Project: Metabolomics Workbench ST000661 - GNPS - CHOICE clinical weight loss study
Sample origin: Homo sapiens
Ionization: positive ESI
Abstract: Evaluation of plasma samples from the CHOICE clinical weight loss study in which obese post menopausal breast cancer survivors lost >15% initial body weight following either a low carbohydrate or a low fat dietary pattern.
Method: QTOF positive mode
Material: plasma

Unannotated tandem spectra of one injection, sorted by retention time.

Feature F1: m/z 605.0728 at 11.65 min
217.0179|100
411.0456|92
587.0537|6
605.0651|10

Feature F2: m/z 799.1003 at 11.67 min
217.0177|60
411.0467|100
587.0602|7
605.0760|31
781.0834|3
799.0994|15

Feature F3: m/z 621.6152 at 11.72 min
57.0388|1
71.0882|1
85.1082|2
113.1376|1
116.9647|1
141.1619|1
155.1795|1
195.0355|5
217.0128|1
223.0488|1
239.2385|1
303.2218|1
309.0365|2
427.0118|2
427.2452|2
427.3392|3
453.1218|2
509.1698|1
565.2448|5
565.2683|1
603.4302|2
621.6168|100

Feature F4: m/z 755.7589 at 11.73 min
146.9809|1
151.1483|1
279.2309|1
333.3553|1
405.3732|1
517.5017|1
753.3474|1
753.3791|2
755.7625|100

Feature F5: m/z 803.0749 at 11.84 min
217.0170|5
393.0362|100
609.0459|40
803.0670|41

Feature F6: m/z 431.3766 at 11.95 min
116.9685|26
134.9789|4
195.0358|74
237.0829|100
431.3791|6

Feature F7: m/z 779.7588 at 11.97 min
193.0175|1
221.0473|2
221.0651|1
222.0473|1
237.0386|1
305.2449|1
462.2887|1
473.3299|2
474.3318|3
714.5727|1
720.5479|1
721.4710|2
726.6206|1
732.6043|1
743.4565|3
743.4804|1
744.6205|14
761.6492|1
762.6348|2
777.2852|1
777.3413|1
779.7611|100

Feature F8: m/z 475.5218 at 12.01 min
57.0721|4
69.0717|2
71.0880|15
85.1061|3
97.1026|13
111.1180|9
116.9671|8
195.0356|66
196.0391|4
197.0367|8
237.0838|18
238.0903|32
239.0023|14
239.0856|18
281.1936|35
475.5281|100

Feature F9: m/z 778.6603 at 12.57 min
193.0169|3
221.0480|23
237.0421|4
461.2931|6
473.3284|33
491.3399|6
713.5752|3
719.4630|3
725.6108|13
743.6182|100
760.6529|5
761.6299|16
778.6591|77

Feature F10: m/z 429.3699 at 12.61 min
116.9688|10
134.9803|2
156.9979|7
165.0908|41
175.0130|3
177.0891|5
191.1070|2
193.0203|19
193.0552|4
195.0363|35
205.1222|3
217.0179|5
235.0666|37
235.0902|9
237.0821|13
310.9995|2
329.0071|12
341.0172|6
369.1237|3
371.0541|63
383.3275|4
429.3708|100

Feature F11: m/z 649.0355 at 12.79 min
239.0000|24
455.0100|100
630.9927|16
649.0356|19

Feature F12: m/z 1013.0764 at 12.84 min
393.0372|15
819.0385|100
1013.0686|18

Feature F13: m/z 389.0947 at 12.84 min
116.9691|36
134.9791|5
195.0367|100
371.0549|17

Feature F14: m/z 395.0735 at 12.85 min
98.9414|10
116.9689|4
140.9881|12
195.0361|4
201.0438|100
219.0560|5
395.0719|61

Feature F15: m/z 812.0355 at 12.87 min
441.9863|12
515.8967|4
575.9561|4
618.0046|100
812.0320|25

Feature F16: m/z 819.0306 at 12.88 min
236.9812|3
391.7958|2
393.0328|24
431.0009|7
450.9826|3
607.0101|33
607.1641|4
624.9638|1
624.9934|12
625.0355|19
626.9918|4
651.9618|2
721.4693|3
756.8395|4
801.0334|1
801.0540|7
819.0420|100

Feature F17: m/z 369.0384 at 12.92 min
116.9683|20
118.9833|1
128.9697|7
134.9781|3
156.9975|8
193.0219|26
195.0355|34
326.9942|35
351.0323|4
369.0375|100

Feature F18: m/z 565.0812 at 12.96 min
116.9683|4
195.0355|26
268.9497|4
310.9967|6
329.0070|14
371.0542|100
565.0825|10

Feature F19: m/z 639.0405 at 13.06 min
116.9703|20
134.9785|4
195.0348|100
195.0589|5
371.0551|33
389.0671|9
418.0046|12
445.0156|10
534.8779|5
576.8684|5
639.0374|57

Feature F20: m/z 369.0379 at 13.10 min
116.9699|17
193.0212|3
195.0355|19
326.9902|43
369.0368|100
